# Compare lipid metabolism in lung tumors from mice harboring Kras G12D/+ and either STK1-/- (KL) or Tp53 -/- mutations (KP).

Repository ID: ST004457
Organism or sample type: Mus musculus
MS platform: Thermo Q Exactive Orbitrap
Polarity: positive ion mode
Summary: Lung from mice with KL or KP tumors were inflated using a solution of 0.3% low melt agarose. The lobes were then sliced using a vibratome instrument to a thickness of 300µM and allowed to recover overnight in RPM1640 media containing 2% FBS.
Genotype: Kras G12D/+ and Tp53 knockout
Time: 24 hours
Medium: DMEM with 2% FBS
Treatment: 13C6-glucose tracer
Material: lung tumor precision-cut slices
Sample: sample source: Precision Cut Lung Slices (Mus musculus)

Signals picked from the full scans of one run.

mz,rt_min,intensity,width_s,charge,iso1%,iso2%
739.655,17.11,2.9e6,12,1,52,23
523.472,17.12,2.2e6,19,1,41,-
1430.011,17.12,9.9e5,14,-,-,-
736.645,17.13,1.6e6,12,1,65,-
898.750,17.14,2.4e6,14,1,57,17
999.741,17.14,1.3e6,27,-,-,-
1447.039,17.15,1.3e6,13,1,88,-
996.793,17.16,3.9e6,29,-,-,-
890.672,17.16,3.0e6,16,-,-,-
1004.858,17.16,1.7e6,56,-,-,-
910.761,17.16,1.6e6,12,1,51,39
806.759,17.16,2.2e6,20,1,52,15
998.818,17.16,1.8e6,21,-,-,-
800.749,17.16,1.3e6,10,1,56,-
889.668,17.18,4.4e6,16,-,-,-
1001.827,17.18,1.3e6,24,-,-,-
949.726,17.19,6.6e6,29,1,68,-
965.699,17.19,1.9e6,29,-,-,-
901.717,17.19,1.2e6,13,-,-,-
896.806,17.20,9.9e5,27,1,64,-
812.655,17.21,1.8e6,9,1,61,-
966.703,17.22,1.3e6,16,-,-,-
899.710,17.26,6.5e6,15,1,63,-
931.848,17.27,2.6e6,51,-,-,-
951.732,17.27,1.5e6,30,-,-,-
957.770,17.27,1.3e6,19,1,31,-
916.687,17.27,1.1e6,13,-,-,-
935.826,17.28,4.5e6,28,-,-,-
952.816,17.28,4.4e6,7,-,-,-
939.778,17.28,9.7e5,21,-,-,-
898.770,17.29,1.7e6,11,-,-,-
891.772,17.29,1.4e6,16,-,-,-
934.823,17.30,6.9e6,28,-,-,-
953.757,17.30,2.8e6,18,-,-,-
882.791,17.30,9.5e5,5,-,-,-
904.824,17.31,1.1e7,25,-,-,-
978.850,17.31,7.6e6,61,1,71,27
956.769,17.31,2.7e6,21,-,-,-
887.816,17.31,2.1e6,23,-,-,-
856.741,17.31,1.8e6,15,1,64,-
933.788,17.31,1.5e6,20,-,-,-
1012.927,17.31,1.4e6,35,-,-,-
1005.867,17.31,1.0e6,30,-,-,-
867.781,17.33,3.0e6,28,-,-,-
603.535,17.34,1.3e6,18,-,-,-
906.827,17.34,1.0e6,27,-,-,-
936.834,17.36,1.8e6,35,-,-,-
722.666,17.36,1.3e6,9,1,58,-
954.760,17.37,2.1e6,16,-,-,-
997.795,17.37,1.1e6,28,-,-,-
934.792,17.37,1.0e6,23,1,40,-
886.813,17.37,8.2e6,28,-,-,-
889.762,17.37,3.7e6,28,-,-,-
1457.032,17.38,1.0e6,15,-,-,-
906.791,17.39,9.6e5,21,-,-,-
1473.055,17.40,1.3e6,17,1,99,-
930.840,17.41,8.1e6,34,-,-,-
907.775,17.41,2.9e6,18,-,-,-
905.824,17.41,2.9e6,32,-,-,-
890.766,17.41,2.5e6,24,-,-,-
1424.392,17.41,1.8e6,13,1,137,-
1456.027,17.41,1.0e6,16,-,-,-
984.896,17.42,4.3e6,76,1,69,-
912.839,17.44,2.2e6,24,1,61,-
1013.931,17.44,1.2e6,35,-,-,-
958.822,17.46,3.4e6,21,-,-,-
765.671,17.46,2.2e6,14,-,-,-
865.796,17.46,1.6e6,27,-,-,-
913.762,17.46,9.8e5,21,-,-,-
960.829,17.46,9.2e5,20,-,-,-
908.775,17.47,1.8e6,21,-,-,-
782.723,17.47,1.6e6,17,-,-,-
876.714,17.47,1.5e6,15,-,-,-
899.791,17.48,2.6e6,25,-,-,-
937.842,17.49,1.1e6,34,-,-,-
766.674,17.49,1.0e6,14,-,-,-
873.764,17.51,1.8e6,14,-,-,-
941.700,17.51,1.6e6,17,-,-,-
856.776,17.52,7.5e6,21,1,62,-
890.818,17.52,6.4e6,36,1,61,-
696.665,17.52,4.4e6,24,-,-,-
563.540,17.52,2.2e6,25,-,-,-
862.823,17.52,1.7e6,26,1,73,-
880.806,17.52,1.6e6,19,-,-,-
762.661,17.52,1.3e6,14,-,-,-
862.787,17.52,1.0e6,29,1,70,-
935.746,17.53,2.5e6,16,1,68,25
959.826,17.53,2.4e6,21,-,-,-
917.792,17.53,9.3e5,39,-,-,-
1028.867,17.54,1.3e6,46,1,82,-
925.726,17.57,5.7e6,15,1,69,23
932.798,17.57,5.0e6,18,1,47,-
942.703,17.57,1.2e6,13,1,34,-
701.621,17.57,1.1e6,25,1,56,-
752.728,17.57,2.7e6,23,1,65,21
669.637,17.58,5.4e6,18,-,-,-
923.780,17.58,3.7e6,16,-,-,-
881.779,17.58,2.9e6,19,-,-,-
940.833,17.58,1.2e6,28,-,-,-
697.669,17.59,2.4e6,21,-,-,-
866.799,17.59,9.3e5,25,-,-,-
884.763,17.59,9.3e5,11,-,-,-
901.803,17.60,1.1e7,22,-,-,-
882.754,17.60,4.6e6,18,-,-,-
861.810,17.63,1.4e6,16,-,-,-
892.825,17.63,1.4e6,32,-,-,-
870.791,17.64,1.3e6,13,-,-,-
858.755,17.64,1.2e6,14,-,-,-
668.634,17.64,9.6e6,18,-,-,-
887.827,17.64,1.4e6,15,-,-,-
670.641,17.64,1.4e6,18,-,-,-
914.817,17.64,1.2e6,21,1,78,-
989.699,17.66,3.7e6,15,1,81,-
549.488,17.66,1.4e6,13,1,45,-
860.807,17.67,2.1e6,16,-,-,-
688.697,17.68,3.2e6,9,1,47,17
674.593,17.68,1.9e6,20,-,-,-
905.757,17.68,1.2e6,17,-,-,-
924.767,17.68,9.3e5,13,-,-,-
899.710,17.69,1.1e7,14,1,57,18
825.695,17.69,4.8e6,15,1,59,16
915.684,17.69,3.0e6,16,-,-,-
849.694,17.70,7.9e6,13,-,-,-
998.780,17.70,1.2e6,11,1,71,-
706.707,17.71,4.8e6,9,1,51,15
673.589,17.71,4.0e6,19,-,-,-
1010.792,17.71,1.6e6,15,1,75,38
851.701,17.71,1.4e6,13,-,-,-
841.668,17.71,1.2e6,14,1,55,-
1202.335,17.71,1.1e6,9,1,115,-
933.787,17.72,1.1e6,13,-,-,-
916.687,17.73,1.8e6,15,-,-,-
850.698,17.74,4.6e6,13,-,-,-
936.777,17.74,1.2e6,15,-,-,-
865.669,17.75,1.8e6,14,1,63,-
703.576,17.88,1.7e6,11,1,38,-
782.571,17.88,9.7e5,8,1,42,-
734.571,17.89,5.1e6,8,1,40,10
813.686,17.89,2.7e6,7,1,48,-
732.555,17.89,2.2e6,11,1,41,-
815.702,17.89,2.1e6,7,1,52,14
760.587,17.89,1.5e6,9,1,41,11
758.571,17.89,1.3e6,10,1,44,-
706.539,17.89,1.2e6,12,1,41,10
811.670,17.89,9.3e5,8,1,53,-
840.576,17.99,1.5e6,18,-,-,-
810.528,17.99,1.0e6,18,1,46,-
812.544,18.00,1.1e7,18,1,49,15
788.546,18.00,4.3e6,17,-,-,-
762.530,18.00,2.4e6,16,1,43,-
834.527,18.00,1.9e6,19,1,45,-
784.514,18.00,1.0e6,17,1,45,-
836.545,18.01,3.9e6,17,1,51,24
789.549,18.03,1.9e6,17,-,-,-
